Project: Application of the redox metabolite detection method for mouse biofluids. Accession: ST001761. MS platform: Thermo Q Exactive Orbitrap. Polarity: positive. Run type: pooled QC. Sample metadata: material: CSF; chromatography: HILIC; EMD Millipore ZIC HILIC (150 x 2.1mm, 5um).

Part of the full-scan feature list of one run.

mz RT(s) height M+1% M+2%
135.101 8 7.2e5 - -
74.113 13 1.2e5 - -
74.096 20 5.6e7 5 -
74.098 22 4.7e5 - -
74.080 25 1.2e5 - -
74.096 28 4.9e7 - -
130.159 36 2.7e6 - -
74.096 37 3.4e7 0 -
74.093 43 1.7e5 - -
128.953 45 4.5e5 - -
74.096 48 3.7e7 - -
130.159 57 3.4e6 - -
130.159 69 3.5e6 - -
130.159 73 3.2e6 - -
74.096 75 2.3e7 - -
74.096 82 2.4e7 - -
102.128 82 1.3e6 - -
135.101 84 4.9e5 - -
128.953 97 4.5e5 - -
74.096 105 1.8e7 - -
447.135 113 2.1e5 - -
449.348 114 8.5e6 26 4
421.317 114 2.9e6 25 3
442.037 114 1.1e6 19 7
502.040 114 3.6e5 20 15
474.009 114 3.5e5 20 13
446.992 114 3.2e5 19 -
470.068 114 2.6e5 18 -
468.974 114 2.4e5 20 -
393.285 116 7.5e6 22 3
376.259 116 2.6e6 22 3
428.021 116 3.4e5 19 -
237.196 116 2.9e5 - -
488.024 116 1.8e5 - -
459.993 116 1.7e5 - -
304.175 117 5.8e5 16 -
332.206 117 2.6e5 17 -
454.958 117 1.6e5 18 -
287.148 119 1.5e5 - -
74.094 119 1.2e5 - -
191.164 123 1.5e6 12 4
236.222 123 1.4e5 - -
115.112 123 1.2e5 - -
228.195 125 5.7e5 14 -
273.253 125 1.4e5 - -
113.060 126 6.8e5 - -
219.122 126 3.9e5 - -
264.180 126 1.8e5 - -
214.180 126 1.6e5 - -
236.149 128 2.0e5 - -
217.107 128 1.2e5 - -
115.054 128 1.2e5 - -
135.101 131 7.8e5 - -
248.076 131 1.7e5 - -
116.062 131 1.3e5 - -
238.099 132 2.2e8 14 32
74.096 132 1.9e7 0 -
125.015 132 4.1e6 7 22
239.097 132 9.7e5 - -
220.088 132 8.8e5 18 33
240.083 132 4.5e5 - -
128.953 132 4.1e5 - -
249.115 132 3.7e5 18 34
613.350 132 3.6e5 51 28
240.086 132 3.0e5 - -
365.300 132 2.9e5 20 -
241.093 132 2.6e5 - -
235.090 132 2.2e5 - -
115.054 132 2.1e5 - -
163.031 132 2.0e5 - -
152.026 132 1.7e5 - -
252.078 132 1.2e5 - -
520.332 132 1.1e5 - -
179.062 134 1.5e6 12 31
226.180 134 6.8e5 18 -
166.041 134 1.8e5 - -
189.046 134 1.5e5 - -
165.010 134 1.3e5 - -
476.305 134 1.3e5 - -
244.190 135 5.1e5 12 -
289.248 135 2.2e5 - -
165.046 135 1.2e5 - -
432.279 137 2.1e5 - -
394.133 137 1.4e5 - -
224.083 138 2.6e7 12 32
207.057 138 5.3e6 14 28
254.094 138 2.6e6 15 31
174.149 138 2.1e5 - -
222.068 138 1.8e5 - -
225.081 138 1.3e5 - -
172.133 138 1.1e5 - -
388.253 140 2.9e5 24 -
206.073 140 1.7e5 - -
230.065 141 6.2e5 - -
344.227 141 3.1e5 19 -
251.084 141 2.3e5 - -
212.164 141 1.2e5 - -
162.076 141 1.2e5 - -
74.096 143 1.2e7 - -
135.101 143 2.7e6 8 -
218.066 143 6.1e5 7 -
156.138 143 4.9e5 13 -
89.060 143 2.5e5 - -
152.128 143 2.2e5 - -
281.134 143 2.2e5 - -
73.065 143 1.9e5 - -
117.091 143 1.5e5 - -
300.201 146 3.3e5 - -
283.175 146 2.5e5 - -
328.232 146 1.3e5 - -
74.096 147 1.4e7 - -
192.159 147 4.8e6 10 -
239.148 147 1.3e6 10 -
235.099 147 1.0e6 14 31
238.083 147 9.5e5 12 -
222.097 147 4.7e5 - -
325.102 147 4.3e5 19 -
256.175 147 3.1e5 - -
350.108 147 2.5e5 - -
535.022 147 2.5e5 - -
223.052 147 2.1e5 15 29
185.056 147 2.0e5 - -
198.149 147 1.9e5 - -
265.110 147 1.5e5 - -
343.113 147 1.4e5 - -
239.066 149 7.4e6 10 -
283.030 149 4.0e5 - -
284.206 149 3.8e5 - -
149.071 149 3.3e5 - -
284.196 149 3.1e5 12 -
242.066 149 2.5e5 - -
195.076 149 2.1e5 - -
211.045 149 1.8e5 - -
203.055 149 1.7e5 - -
244.081 149 1.6e5 - -
242.093 153 2.1e5 20 31
74.096 155 1.3e7 - -
240.078 155 9.6e6 13 32
195.123 155 3.0e6 8 -
195.057 155 4.3e5 15 31
237.105 155 3.4e5 - -
205.041 155 1.7e5 - -
212.149 155 1.7e5 - -
177.046 155 1.6e5 - -
211.180 155 1.4e5 - -
221.110 156 1.2e7 12 1
427.959 156 1.3e5 - -
199.071 159 2.5e5 - -
223.106 161 5.6e5 - -
141.066 161 3.4e5 - -
167.081 162 9.3e5 9 -
251.094 162 5.2e5 16 28
181.026 162 2.2e5 - -
169.097 162 2.1e5 - -
281.222 162 1.4e5 - -
229.031 165 2.2e5 - -
74.096 168 1.1e7 - -
125.071 168 2.0e5 - -
185.092 168 1.3e5 - -
127.050 170 2.1e6 6 -
95.024 170 1.9e5 - -
514.931 170 1.4e5 - -
113.034 170 1.3e5 - -
170.045 171 5.4e5 10 -
168.123 173 6.4e5 8 -
151.096 174 2.6e6 7 -
268.960 174 4.9e5 10 -
188.055 174 3.4e5 - -
251.123 174 2.3e5 - -
196.154 174 1.6e5 - -
171.076 176 4.5e5 8 -
206.066 179 1.3e5 - -
157.061 183 3.4e5 - -
407.269 183 2.2e5 - -
415.042 183 1.6e5 - -
144.982 185 1.1e6 4 45
166.097 185 1.9e5 - -
208.154 186 1.2e5 - -
155.081 188 7.3e5 7 -
102.055 188 3.6e5 - -
83.060 188 1.3e5 - -
191.066 188 1.3e5 - -
253.191 189 7.2e5 15 -
256.092 189 3.6e5 11 -
178.122 189 1.2e5 - -
477.950 192 1.1e6 17 17
123.055 194 3.1e6 7 -
74.096 195 9.6e6 - -
505.981 195 2.8e5 22 19
154.050 195 1.7e5 - -
573.491 195 1.3e5 - -
153.066 197 8.7e5 9 -
472.915 197 2.4e5 18 -
482.905 197 1.6e5 - -
120.065 197 1.5e5 - -
234.097 200 1.1e5 - -
900.857 204 2.5e5 35 35
474.008 206 8.2e6 18 12
878.876 206 1.0e6 35 34
446.003 206 1.5e5 - -
